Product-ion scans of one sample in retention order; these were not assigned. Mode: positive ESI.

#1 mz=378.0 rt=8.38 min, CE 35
309.9:100%

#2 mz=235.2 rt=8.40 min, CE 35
86.1:100%

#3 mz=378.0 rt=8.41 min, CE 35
310.0:100%

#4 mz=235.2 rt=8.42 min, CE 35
86.1:100%

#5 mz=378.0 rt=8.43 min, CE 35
310.0:100%

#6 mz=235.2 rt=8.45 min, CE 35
86.1:100%

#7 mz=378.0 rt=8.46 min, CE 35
310.0:100%

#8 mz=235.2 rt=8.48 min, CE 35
86.1:100%

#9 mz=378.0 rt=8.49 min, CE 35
310.0:100%

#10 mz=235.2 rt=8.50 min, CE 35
86.1:100%

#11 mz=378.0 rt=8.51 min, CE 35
310.0:100%

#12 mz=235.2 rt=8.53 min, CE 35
86.1:100%

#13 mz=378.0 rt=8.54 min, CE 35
309.9:100%

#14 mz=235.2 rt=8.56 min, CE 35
86.1:100%

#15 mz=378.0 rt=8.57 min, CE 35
310.0:100%

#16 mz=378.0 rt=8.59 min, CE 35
310.0:100%

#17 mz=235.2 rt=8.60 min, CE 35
86.1:100%

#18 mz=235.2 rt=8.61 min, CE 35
86.1:100%

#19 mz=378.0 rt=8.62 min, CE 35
310.0:100%

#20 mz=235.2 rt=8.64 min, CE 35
86.1:100%

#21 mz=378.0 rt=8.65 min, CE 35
310.0:100%

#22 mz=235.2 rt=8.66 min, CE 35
86.1:100%

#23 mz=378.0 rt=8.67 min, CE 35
310.0:100%

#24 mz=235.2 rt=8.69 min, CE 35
86.1:100%

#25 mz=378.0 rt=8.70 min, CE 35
309.9:100%

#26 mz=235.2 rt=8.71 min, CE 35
86.1:100%

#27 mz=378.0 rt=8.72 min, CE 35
310.0:100%

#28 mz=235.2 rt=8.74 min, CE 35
86.1:100%

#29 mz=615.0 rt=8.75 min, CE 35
405.0:16% | 423.0:100%

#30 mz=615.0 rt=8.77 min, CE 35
405.0:16% | 423.0:100%

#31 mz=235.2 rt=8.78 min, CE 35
86.1:100%

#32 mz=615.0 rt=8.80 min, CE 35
405.0:16% | 423.0:100%

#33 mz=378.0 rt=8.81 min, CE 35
309.9:100%

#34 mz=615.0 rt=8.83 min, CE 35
405.0:16% | 423.0:100%

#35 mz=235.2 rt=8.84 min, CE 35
86.1:100%

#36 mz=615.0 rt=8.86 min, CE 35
405.0:17% | 423.0:100%

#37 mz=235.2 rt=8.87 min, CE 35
86.1:100%

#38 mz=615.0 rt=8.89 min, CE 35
405.0:16% | 423.0:100%

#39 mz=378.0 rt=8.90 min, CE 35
310.0:100%

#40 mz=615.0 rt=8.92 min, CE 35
405.0:16% | 423.0:100%

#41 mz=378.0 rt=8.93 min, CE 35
310.0:100%

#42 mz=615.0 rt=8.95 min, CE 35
405.0:17% | 423.0:100%

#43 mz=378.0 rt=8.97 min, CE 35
310.0:100%

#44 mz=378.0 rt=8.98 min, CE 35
310.0:100%

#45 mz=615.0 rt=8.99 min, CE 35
405.1:17% | 423.0:100%

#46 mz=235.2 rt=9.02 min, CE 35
86.2:100%

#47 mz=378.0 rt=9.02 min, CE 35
310.0:100%

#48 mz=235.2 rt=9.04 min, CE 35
86.1:100%

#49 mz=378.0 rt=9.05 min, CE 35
310.0:100%

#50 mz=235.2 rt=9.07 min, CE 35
86.1:100%

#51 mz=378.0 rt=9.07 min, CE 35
310.0:100%

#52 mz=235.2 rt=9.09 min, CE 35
86.1:100%

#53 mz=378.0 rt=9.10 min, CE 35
310.0:100%

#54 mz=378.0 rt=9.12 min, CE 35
309.9:100%

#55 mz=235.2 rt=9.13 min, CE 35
86.1:100%

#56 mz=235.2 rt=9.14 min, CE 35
86.1:100%

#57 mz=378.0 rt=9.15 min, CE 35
310.0:100%

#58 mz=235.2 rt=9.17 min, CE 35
86.1:100%

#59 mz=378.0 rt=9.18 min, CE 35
310.0:100%

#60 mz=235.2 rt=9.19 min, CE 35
86.1:100%

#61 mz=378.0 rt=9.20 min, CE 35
310.0:100%

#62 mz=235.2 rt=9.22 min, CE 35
86.1:100%

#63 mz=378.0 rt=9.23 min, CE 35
310.0:100%

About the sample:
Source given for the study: Hevea brasiliensis
Acquired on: LTQ-FT (Thermo Fisher Scientific)
Sample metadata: isolate: KDRI2022_MSR1_SSP002; tissue: leaf; organism: Hevea brasiliensis
Title: Hevea brasiliensis leaf metabolite analysis
